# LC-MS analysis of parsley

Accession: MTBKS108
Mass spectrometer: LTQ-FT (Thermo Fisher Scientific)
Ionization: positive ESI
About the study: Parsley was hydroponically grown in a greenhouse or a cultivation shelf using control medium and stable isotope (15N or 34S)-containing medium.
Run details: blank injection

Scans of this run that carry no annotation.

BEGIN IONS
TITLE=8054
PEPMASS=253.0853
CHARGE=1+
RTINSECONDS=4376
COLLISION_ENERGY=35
128.9847 107
150.9897 999
166.9688 31
197.0995 53
225.1685 75
238.0731 135
239.0928 31
END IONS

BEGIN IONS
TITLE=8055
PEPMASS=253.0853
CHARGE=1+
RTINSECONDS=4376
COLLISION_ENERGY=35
129.0533 102
150.9936 999
152.0443 89
185.0923 42
197.1074 56
225.0700 91
238.0995 165
END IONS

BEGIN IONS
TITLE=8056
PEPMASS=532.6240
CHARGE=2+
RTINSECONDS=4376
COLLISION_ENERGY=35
406.3530 999
END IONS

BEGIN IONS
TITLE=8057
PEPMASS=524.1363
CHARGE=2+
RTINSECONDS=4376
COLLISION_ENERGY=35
398.2725 999
END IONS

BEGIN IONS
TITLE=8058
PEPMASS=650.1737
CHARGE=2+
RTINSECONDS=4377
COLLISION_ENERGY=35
398.0431 72
399.1676 31
524.3697 999
END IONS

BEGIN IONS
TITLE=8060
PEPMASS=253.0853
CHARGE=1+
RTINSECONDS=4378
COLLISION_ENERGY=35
128.9976 94
150.9625 999
152.0579 88
167.1340 34
197.0995 50
225.1284 100
238.1643 165
END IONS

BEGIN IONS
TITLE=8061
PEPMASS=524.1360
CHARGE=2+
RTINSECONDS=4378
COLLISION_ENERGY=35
398.2582 999
END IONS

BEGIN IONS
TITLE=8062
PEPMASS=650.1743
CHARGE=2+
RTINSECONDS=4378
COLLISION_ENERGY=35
398.0673 50
399.1689 46
524.4606 999
END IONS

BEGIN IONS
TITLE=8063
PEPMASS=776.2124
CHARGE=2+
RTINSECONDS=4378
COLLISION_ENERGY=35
321.1006 409
369.5001 476
436.1485 542
522.5086 710
523.5930 999
524.3923 345
590.6893 477
629.8375 343
654.0966 575
655.1221 309
677.7234 575
729.6712 721
732.6673 342
740.9400 276
757.6658 639
758.5325 343
761.3034 441
1281.1715 442
END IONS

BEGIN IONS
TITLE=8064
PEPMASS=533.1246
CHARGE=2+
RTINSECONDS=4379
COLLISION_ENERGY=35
406.4980 999
407.2552 219
END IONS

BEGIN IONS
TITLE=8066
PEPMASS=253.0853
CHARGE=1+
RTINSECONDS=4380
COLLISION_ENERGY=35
129.0381 99
150.9900 999
151.9715 64
197.1712 58
225.1988 94
238.1818 171
END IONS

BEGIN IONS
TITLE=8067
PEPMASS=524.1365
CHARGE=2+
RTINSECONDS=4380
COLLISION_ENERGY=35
398.1969 999
398.8256 127
END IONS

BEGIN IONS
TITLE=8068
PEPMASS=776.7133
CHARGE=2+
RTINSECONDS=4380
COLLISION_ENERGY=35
252.9265 79
364.8693 85
372.5104 155
421.2041 72
506.4196 193
507.0278 809
522.2544 60
524.4518 636
525.1539 139
563.7712 79
591.9681 85
611.3940 143
703.3616 117
712.8490 60
731.6466 105
733.1356 110
758.3595 978
759.0775 999
END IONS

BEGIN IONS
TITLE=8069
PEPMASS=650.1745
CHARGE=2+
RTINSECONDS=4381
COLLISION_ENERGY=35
398.1078 92
399.1063 37
524.3710 999
END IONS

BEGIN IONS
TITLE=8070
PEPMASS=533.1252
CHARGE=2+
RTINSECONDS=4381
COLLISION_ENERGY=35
406.5130 999
407.2464 212
END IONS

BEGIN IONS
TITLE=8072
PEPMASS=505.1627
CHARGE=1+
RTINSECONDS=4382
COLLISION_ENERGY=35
186.2254 160
232.0374 121
253.1477 999
255.2181 222
295.3208 186
340.9448 121
395.3786 186
452.0837 186
459.2790 121
460.5039 186
469.2729 160
END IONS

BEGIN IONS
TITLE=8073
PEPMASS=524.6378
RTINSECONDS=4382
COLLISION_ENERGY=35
398.3757 999
END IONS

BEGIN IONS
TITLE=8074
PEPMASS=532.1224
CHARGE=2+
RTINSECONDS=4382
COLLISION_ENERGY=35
406.4815 999
407.2852 228
END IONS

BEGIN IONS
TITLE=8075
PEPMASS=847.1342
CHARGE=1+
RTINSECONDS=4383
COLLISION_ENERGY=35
550.9186 32
594.5097 462
595.3190 744
596.1702 999
597.1884 726
713.2730 41
722.1230 51
776.8481 32
827.1951 54
830.5724 32
END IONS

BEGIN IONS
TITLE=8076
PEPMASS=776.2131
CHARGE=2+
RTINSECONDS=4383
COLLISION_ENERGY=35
253.1467 56
461.0059 133
506.8604 662
524.4216 614
525.0736 565
542.5353 90
613.7690 130
650.0546 168
713.3370 67
717.0556 61
729.6158 49
731.1732 181
754.1671 63
757.9224 360
758.9338 999
767.8821 90
947.5200 73
1046.9172 114
END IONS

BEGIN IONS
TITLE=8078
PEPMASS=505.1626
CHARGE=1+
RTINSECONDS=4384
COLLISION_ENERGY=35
253.1699 999
296.3280 148
313.2518 259
358.7011 168
460.2387 117
487.2249 176
488.1080 156
END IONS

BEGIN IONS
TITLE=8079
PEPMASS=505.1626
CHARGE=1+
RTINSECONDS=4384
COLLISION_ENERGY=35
218.8839 49
253.1876 999
254.1959 540
254.9152 90
313.1528 192
314.2773 86
370.6562 67
371.2660 79
387.3656 41
414.7850 45
417.3163 99
460.1028 186
460.9932 101
470.2928 41
477.2892 41
487.5898 116
488.2460 142
497.3696 54
END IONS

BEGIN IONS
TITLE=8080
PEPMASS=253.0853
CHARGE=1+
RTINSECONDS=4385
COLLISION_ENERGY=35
128.9829 86
129.9395 106
150.9259 830
151.9319 999
153.0118 399
167.9832 42
180.1395 53
198.0867 58
226.0393 117
227.0939 50
239.1534 190
240.1559 144
END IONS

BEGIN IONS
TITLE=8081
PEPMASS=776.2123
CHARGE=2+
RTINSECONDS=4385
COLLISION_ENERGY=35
295.4333 492
366.2367 513
503.4608 322
505.9268 300
524.2820 443
560.3205 274
605.2318 371
618.9788 424
649.5729 999
650.1805 739
687.9072 274
707.5969 347
732.3906 322
740.1182 250
758.5052 420
765.3975 419
END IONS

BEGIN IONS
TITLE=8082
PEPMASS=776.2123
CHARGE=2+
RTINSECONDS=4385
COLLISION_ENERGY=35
366.7073 108
408.2545 76
460.8745 84
464.3608 92
503.0125 68
507.0185 601
524.2128 971
525.0927 530
546.2741 76
551.4557 76
650.0610 181
656.5704 116
705.0906 100
758.3552 999
759.1792 765
761.7917 76
1046.9850 212
END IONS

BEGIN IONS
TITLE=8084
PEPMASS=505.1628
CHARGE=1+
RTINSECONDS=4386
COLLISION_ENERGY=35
168.9177 96
231.9897 65
232.9148 59
253.0551 999
274.1119 46
319.2847 121
368.3221 58
399.3626 83
403.3722 83
427.1392 58
459.1582 58
460.4652 147
461.3355 134
487.2121 509
END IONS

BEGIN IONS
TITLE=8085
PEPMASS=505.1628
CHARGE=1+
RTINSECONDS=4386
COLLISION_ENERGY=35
175.1885 87
205.1818 73
210.8595 109
249.0770 73
253.1442 999
255.2372 477
311.6748 59
331.9873 145
369.0136 109
380.0602 268
417.3763 59
432.0686 66
446.8121 169
448.4915 102
477.8985 131
487.4547 128
488.4579 222
490.9069 67
END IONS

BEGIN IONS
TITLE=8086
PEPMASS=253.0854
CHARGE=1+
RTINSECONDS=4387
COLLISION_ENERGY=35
128.9788 68
130.0591 127
151.0068 619
151.9417 999
153.0067 527
180.1338 37
186.1497 32
198.1961 39
226.1776 107
227.1436 100
239.1240 215
240.1666 112
END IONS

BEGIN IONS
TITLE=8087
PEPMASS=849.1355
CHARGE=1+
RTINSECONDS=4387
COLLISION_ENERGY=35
595.0606 209
596.0826 553
597.1682 999
598.2791 300
635.0064 30
722.3518 84
723.0346 358
723.8357 47
END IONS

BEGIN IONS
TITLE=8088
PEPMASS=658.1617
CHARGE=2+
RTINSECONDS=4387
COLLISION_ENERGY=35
255.4621 94
323.1605 135
348.8362 245
374.3740 142
390.2493 135
394.1539 84
406.2842 165
428.6429 124
475.5459 114
480.4418 155
531.4562 999
539.6022 84
559.4690 206
615.1702 473
634.8194 139
639.1331 367
639.7994 83
641.6111 155
END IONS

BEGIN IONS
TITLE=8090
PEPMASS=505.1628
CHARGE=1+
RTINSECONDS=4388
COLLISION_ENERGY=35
209.2292 149
234.2873 191
253.1434 999
255.0874 317
272.2850 149
284.3119 138
304.9670 157
313.1016 343
365.1735 127
372.9511 216
388.3760 126
393.2256 203
405.4171 161
419.1009 138
459.2918 194
478.4026 160
488.0210 515
488.6726 533
END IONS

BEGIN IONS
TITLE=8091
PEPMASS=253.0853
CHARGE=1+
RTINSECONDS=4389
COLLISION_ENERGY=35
128.9546 92
130.0065 110
130.9397 31
150.9931 833
151.9960 999
153.0216 585
168.0993 56
180.0824 43
186.2197 40
198.1732 46
199.1176 31
225.2175 42
226.1545 140
227.1776 91
239.0686 273
240.0773 192
END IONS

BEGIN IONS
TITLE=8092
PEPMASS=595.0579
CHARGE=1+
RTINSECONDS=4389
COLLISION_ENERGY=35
307.1405 38
342.4246 77
343.1317 999
360.7723 80
END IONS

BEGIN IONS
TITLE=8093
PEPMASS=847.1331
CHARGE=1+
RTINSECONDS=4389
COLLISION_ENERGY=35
594.1594 760
595.2082 999
596.2262 307
737.1005 32
743.4433 47
828.2762 32
END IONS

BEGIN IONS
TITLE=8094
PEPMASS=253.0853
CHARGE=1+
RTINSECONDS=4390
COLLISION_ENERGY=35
128.9542 89
150.9289 999
152.0207 40
167.1547 32
179.1190 44
197.1677 65
225.1292 98
238.1158 191
END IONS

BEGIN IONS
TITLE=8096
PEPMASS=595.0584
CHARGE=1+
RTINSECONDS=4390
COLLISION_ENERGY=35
307.1040 37
343.0213 999
360.0966 34
360.7971 58
END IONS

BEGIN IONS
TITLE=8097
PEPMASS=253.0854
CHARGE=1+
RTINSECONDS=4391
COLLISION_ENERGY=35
128.9975 113
151.0035 999
167.0488 30
197.1233 34
225.0424 111
238.1434 178
END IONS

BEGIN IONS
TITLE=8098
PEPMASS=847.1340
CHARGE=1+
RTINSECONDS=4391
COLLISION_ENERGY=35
343.2678 55
594.0859 850
595.1133 999
596.1887 215
832.5960 56
END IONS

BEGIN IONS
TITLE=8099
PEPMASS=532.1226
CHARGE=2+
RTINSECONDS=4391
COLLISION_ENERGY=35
406.0922 999
END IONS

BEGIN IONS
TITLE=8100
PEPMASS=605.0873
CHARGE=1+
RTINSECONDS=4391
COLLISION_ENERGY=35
307.1195 38
309.0865 160
352.9736 999
END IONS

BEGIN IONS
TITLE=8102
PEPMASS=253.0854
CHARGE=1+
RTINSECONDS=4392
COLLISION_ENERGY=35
128.9689 101
150.9953 999
151.9508 33
167.0919 37
197.0754 36
225.0948 101
238.0869 178
END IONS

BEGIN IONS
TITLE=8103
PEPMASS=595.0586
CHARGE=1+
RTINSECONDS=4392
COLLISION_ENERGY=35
342.3500 58
343.0443 999
360.6917 107
END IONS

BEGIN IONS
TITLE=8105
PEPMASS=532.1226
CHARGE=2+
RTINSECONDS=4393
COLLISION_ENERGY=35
406.1149 999
END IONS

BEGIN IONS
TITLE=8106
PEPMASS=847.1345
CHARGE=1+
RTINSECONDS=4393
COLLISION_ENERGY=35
341.9139 58
543.4211 32
564.4200 118
591.3452 32
594.1131 684
595.2217 999
596.0311 34
801.5493 32
829.4742 57
END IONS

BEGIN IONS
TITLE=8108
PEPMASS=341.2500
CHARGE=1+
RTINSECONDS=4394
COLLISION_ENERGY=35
135.0730 36
323.2692 999
END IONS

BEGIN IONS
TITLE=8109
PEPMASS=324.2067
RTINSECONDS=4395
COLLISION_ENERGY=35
212.1270 32
268.1525 999
END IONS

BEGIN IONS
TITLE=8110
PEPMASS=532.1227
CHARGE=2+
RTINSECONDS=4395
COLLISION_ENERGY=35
406.0581 999
406.7926 73
END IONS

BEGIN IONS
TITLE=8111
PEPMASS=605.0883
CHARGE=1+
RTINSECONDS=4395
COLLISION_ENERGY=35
307.1393 52
309.1436 152
352.4046 123
353.0594 999
370.4347 32
559.1929 47
END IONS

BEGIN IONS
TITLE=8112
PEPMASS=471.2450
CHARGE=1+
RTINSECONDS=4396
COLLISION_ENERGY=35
176.9420 119
217.9735 491
219.1521 38
286.3368 45
391.1493 37
415.3787 45
425.4034 50
430.1401 999
440.0213 33
453.3837 104
454.3485 49
END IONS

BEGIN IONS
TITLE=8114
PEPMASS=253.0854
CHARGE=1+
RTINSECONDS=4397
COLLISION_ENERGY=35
128.9519 98
150.9267 999
167.0301 35
185.0689 30
197.1892 53
225.1833 92
238.1154 139
END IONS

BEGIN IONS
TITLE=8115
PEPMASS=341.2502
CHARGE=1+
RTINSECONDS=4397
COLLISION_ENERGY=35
121.0635 33
135.0766 41
149.1175 30
247.3104 54
305.3227 41
323.2671 999
END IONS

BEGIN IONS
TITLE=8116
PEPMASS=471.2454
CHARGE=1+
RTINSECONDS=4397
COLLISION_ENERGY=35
176.9169 49
217.9695 419
274.8337 37
384.4001 55
415.3350 37
425.4251 34
427.4915 31
429.4650 82
430.0745 999
447.8228 243
449.9849 58
END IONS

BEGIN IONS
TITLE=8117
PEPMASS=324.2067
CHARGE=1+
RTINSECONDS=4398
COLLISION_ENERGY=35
212.1418 36
268.1259 999
END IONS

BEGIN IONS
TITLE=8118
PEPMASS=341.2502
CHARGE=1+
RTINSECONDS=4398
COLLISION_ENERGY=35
307.1403 81
314.3895 111
325.3038 999
END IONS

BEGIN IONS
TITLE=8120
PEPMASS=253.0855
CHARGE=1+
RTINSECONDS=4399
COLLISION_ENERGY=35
128.9121 105
150.9479 999
151.9847 36
197.1949 57
225.1334 93
238.0987 171
END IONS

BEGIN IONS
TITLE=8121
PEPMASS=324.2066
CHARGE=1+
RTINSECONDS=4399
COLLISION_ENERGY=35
212.0197 31
268.1305 999
END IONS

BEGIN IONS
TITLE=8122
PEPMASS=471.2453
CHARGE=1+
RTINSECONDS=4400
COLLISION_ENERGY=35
176.9156 115
217.8891 515
220.0585 37
290.0681 33
413.8277 34
415.2367 38
424.8994 33
430.2256 999
444.0166 31
447.6991 189
453.4748 57
END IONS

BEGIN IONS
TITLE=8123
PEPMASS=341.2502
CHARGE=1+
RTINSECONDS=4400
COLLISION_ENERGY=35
120.9648 36
135.0795 39
247.2829 79
305.2260 41
323.2838 999
END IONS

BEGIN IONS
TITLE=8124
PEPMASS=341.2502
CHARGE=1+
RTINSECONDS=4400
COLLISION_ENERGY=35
307.2296 31
325.2508 999
END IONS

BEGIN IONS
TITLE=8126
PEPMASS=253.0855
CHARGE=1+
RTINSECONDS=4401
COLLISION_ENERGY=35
128.9976 87
150.9616 999
167.1655 38
197.1711 59
225.1896 86
238.1081 154
239.1921 42
END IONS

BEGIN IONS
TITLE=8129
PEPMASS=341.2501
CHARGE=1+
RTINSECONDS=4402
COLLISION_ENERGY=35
302.0161 33
307.2569 142
314.3530 308
324.7748 999
334.1410 30
END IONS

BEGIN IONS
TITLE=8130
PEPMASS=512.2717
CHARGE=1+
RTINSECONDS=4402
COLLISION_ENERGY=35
235.0294 134
257.2397 104
273.2524 134
277.3405 327
291.0651 362
294.2606 151
358.6611 539
414.2542 167
424.3034 195
459.1487 282
465.7972 333
476.1907 262
483.6714 200
494.4337 999
498.5513 249
END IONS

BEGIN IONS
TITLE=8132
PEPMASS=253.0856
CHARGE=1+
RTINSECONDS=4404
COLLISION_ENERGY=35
129.0121 100
151.0614 999
185.1815 34
197.1797 63
225.2430 95
238.2280 188
END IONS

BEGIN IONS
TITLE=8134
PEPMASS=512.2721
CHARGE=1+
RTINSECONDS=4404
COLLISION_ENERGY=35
332.8066 504
342.0712 759
416.9257 795
428.2296 795
456.0552 503
465.3954 413
467.2015 406
475.4368 687
482.1267 514
484.3115 999
495.2242 549
END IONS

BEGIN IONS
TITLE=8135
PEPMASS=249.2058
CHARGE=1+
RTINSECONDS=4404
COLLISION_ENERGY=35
114.8719 280
136.9934 34
138.8792 33
161.0226 72
164.9056 45
166.9164 49
173.0148 999
174.8852 121
175.9556 52
178.0885 53
193.0033 150
202.9848 45
208.0251 77
208.8367 33
213.2313 89
219.0026 49
231.1269 539
END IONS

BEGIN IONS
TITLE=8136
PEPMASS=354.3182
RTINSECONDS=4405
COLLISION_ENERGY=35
129.0353 34
295.2828 109
313.2729 999
331.0949 632
336.3537 297
END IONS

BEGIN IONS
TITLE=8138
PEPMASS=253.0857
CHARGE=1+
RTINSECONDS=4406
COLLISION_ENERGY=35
129.0547 98
151.0152 999
152.0668 45
167.1459 33
179.1663 32
197.2268 54
225.2188 82
238.1102 179
END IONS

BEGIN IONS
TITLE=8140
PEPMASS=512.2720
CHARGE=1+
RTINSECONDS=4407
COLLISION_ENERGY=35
259.1816 138
274.7264 213
321.3518 310
326.3273 252
339.8232 328
431.0380 228
453.0209 214
465.9605 521
479.2965 156
483.1292 213
493.5544 999
494.5576 807
END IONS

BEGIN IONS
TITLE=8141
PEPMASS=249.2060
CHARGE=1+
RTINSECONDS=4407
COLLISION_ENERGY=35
114.9197 356
116.9046 123
133.0326 41
136.9378 33
173.0730 999
175.0610 39
188.9972 72
191.1721 47
203.0783 88
207.7956 81
231.1097 226
240.7904 31
END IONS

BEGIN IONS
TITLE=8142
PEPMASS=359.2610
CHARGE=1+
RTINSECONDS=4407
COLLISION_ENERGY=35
247.1256 37
251.2820 204
265.2591 91
287.3177 33
295.8688 40
313.1625 87
314.3927 89
317.8924 66
323.3741 131
340.6674 999
END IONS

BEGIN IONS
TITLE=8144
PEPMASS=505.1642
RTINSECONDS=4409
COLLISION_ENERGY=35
223.8655 136
255.2611 136
261.1004 248
287.0361 147
309.3582 615
310.2165 451
311.8106 136
313.7902 208
329.9490 259
351.9561 170
372.4570 136
395.1721 145
439.7403 268
443.5393 136
451.2867 114
459.4540 125
487.2274 999
495.9259 452
END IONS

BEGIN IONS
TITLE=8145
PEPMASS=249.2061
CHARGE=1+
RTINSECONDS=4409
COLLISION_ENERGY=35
101.0336 63
114.9412 252
116.9971 140
172.9422 999
174.9788 79
204.8806 57
221.1303 50
231.0137 151
END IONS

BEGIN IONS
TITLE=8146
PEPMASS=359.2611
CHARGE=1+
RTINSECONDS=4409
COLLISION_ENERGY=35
180.9822 32
185.1399 34
209.0630 38
247.2737 32
251.2448 107
265.0195 37
269.3204 43
317.8873 50
323.2967 76
341.3931 999
349.9164 44
END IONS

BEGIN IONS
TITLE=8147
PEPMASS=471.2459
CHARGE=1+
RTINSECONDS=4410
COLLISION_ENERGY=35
145.0370 76
176.9998 165
187.1324 84
202.2434 60
217.9161 483
219.0128 78
238.8368 132
318.7712 189
412.4248 96
425.0574 94
426.4490 95
430.4833 667
431.1924 999
440.5167 206
447.2618 60
448.9237 244
454.3756 493
463.1931 84
END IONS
